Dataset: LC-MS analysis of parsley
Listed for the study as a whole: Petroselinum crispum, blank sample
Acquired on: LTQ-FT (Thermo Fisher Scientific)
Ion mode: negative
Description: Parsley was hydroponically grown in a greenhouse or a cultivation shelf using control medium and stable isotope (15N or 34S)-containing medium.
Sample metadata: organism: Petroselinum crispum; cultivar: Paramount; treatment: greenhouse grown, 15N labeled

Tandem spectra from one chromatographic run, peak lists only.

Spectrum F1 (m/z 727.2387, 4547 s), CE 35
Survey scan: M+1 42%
502.1978 : 10000
552.1675 : 7690
501.2760 : 5420
503.1381 : 3577
553.3442 : 3572
551.1475 : 2262
520.2833 : 2141
396.1862 : 1818
534.3196 : 1345
341.1995 : 1288
519.1931 : 1281
684.3068 : 1241
710.1938 : 1146
685.3239 : 1091
538.2467 : 1006
395.1317 : 974
516.2049 : 889
340.2028 : 867
354.2959 : 861
490.2590 : 763
372.2106 : 754
458.2928 : 667
353.0812 : 665
711.2427 : 657
355.2914 : 624
521.2955 : 558
371.1100 : 463
517.2909 : 454
297.1819 : 446
342.1330 : 413
417.4763 : 399
515.1302 : 395
537.4139 : 386
357.2776 : 385
539.3644 : 348
311.1841 : 342

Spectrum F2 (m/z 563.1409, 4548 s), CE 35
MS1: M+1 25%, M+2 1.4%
269.0707 : 10000
431.2664 : 1909
503.2715 : 488
443.1077 : 391
311.1100 : 304

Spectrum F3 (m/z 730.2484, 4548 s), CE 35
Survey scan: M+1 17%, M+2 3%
503.2355 : 10000
504.2112 : 5664
553.8095 : 4753
554.4835 : 4160
501.1860 : 3965
552.6339 : 3914
686.2219 : 3591
502.3113 : 2520
683.8939 : 2137
712.4236 : 2037
520.3596 : 1641
458.3156 : 1625
341.9919 : 1621
357.1662 : 1458
396.9401 : 1398
486.9952 : 1364
395.9358 : 1353
492.2907 : 1168
356.4009 : 1121
534.6463 : 1110
565.0432 : 1082
551.1402 : 1064
533.5154 : 1053
505.1347 : 1006
506.2293 : 986
694.2912 : 972
475.8637 : 891
280.0595 : 853
410.1895 : 837
606.5792 : 832
384.6812 : 829
522.2063 : 819
518.2308 : 817
493.4330 : 799
400.3207 : 797
481.1797 : 775

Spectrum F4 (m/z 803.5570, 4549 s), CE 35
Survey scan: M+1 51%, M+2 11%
743.4562 : 10000
785.3627 : 486
786.2724 : 472
757.3798 : 301
473.0671 : 301
553.2990 : 211
766.5710 : 211
713.1670 : 210

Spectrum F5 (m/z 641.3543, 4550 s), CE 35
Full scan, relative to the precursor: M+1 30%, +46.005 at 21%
623.3104 : 10000
211.1637 : 421
387.4132 : 314
447.3108 : 256
597.4261 : 210

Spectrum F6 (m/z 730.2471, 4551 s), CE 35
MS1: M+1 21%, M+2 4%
553.3042 : 10000
503.1387 : 9399
554.2284 : 8379
504.2934 : 6982
711.7203 : 5190
501.9638 : 5098
552.2545 : 4778
521.1539 : 3511
342.1222 : 2986
522.1749 : 2734
520.2522 : 2251
535.4547 : 2089
685.2702 : 1973
686.1036 : 1851
395.3389 : 1732
460.1422 : 1658
517.0193 : 1617
311.8894 : 1426
540.2939 : 1273
569.3338 : 1242
551.2202 : 1213
518.1599 : 1174
683.9581 : 1166
411.2737 : 1128
499.0252 : 1073
271.3008 : 1042
536.3751 : 1039
534.2036 : 1003
580.9496 : 927
666.0229 : 909
281.0496 : 876
297.0367 : 873
398.3572 : 864
492.3727 : 844
643.2428 : 786
680.5214 : 721

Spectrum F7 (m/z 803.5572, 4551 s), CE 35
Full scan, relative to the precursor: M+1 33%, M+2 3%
743.4764 : 10000
473.0725 : 240
757.6932 : 235
547.9701 : 204

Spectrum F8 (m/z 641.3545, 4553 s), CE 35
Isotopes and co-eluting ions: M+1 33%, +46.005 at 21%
623.2935 : 10000
211.1605 : 384
447.3140 : 259
387.3470 : 256

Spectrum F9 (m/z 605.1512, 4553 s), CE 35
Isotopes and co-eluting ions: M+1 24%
269.1111 : 10000
563.1349 : 6465
545.1713 : 3416
473.2254 : 3000
443.1129 : 580
311.1649 : 412
455.2371 : 251

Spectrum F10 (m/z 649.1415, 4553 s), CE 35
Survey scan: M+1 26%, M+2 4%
605.2959 : 10000

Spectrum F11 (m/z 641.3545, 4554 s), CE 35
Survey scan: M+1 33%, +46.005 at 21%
624.3524 : 10000
211.1718 : 479
388.4251 : 318
598.3945 : 310
448.2747 : 238

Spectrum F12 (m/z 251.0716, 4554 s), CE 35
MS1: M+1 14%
207.1368 : 10000
223.0592 : 9722
222.0367 : 9683
208.1036 : 6004
206.0501 : 3389
209.1221 : 3237
233.1676 : 3081
192.9782 : 2242
235.0380 : 1914
148.9336 : 1362
179.1066 : 1119
166.9353 : 1088
214.9427 : 821
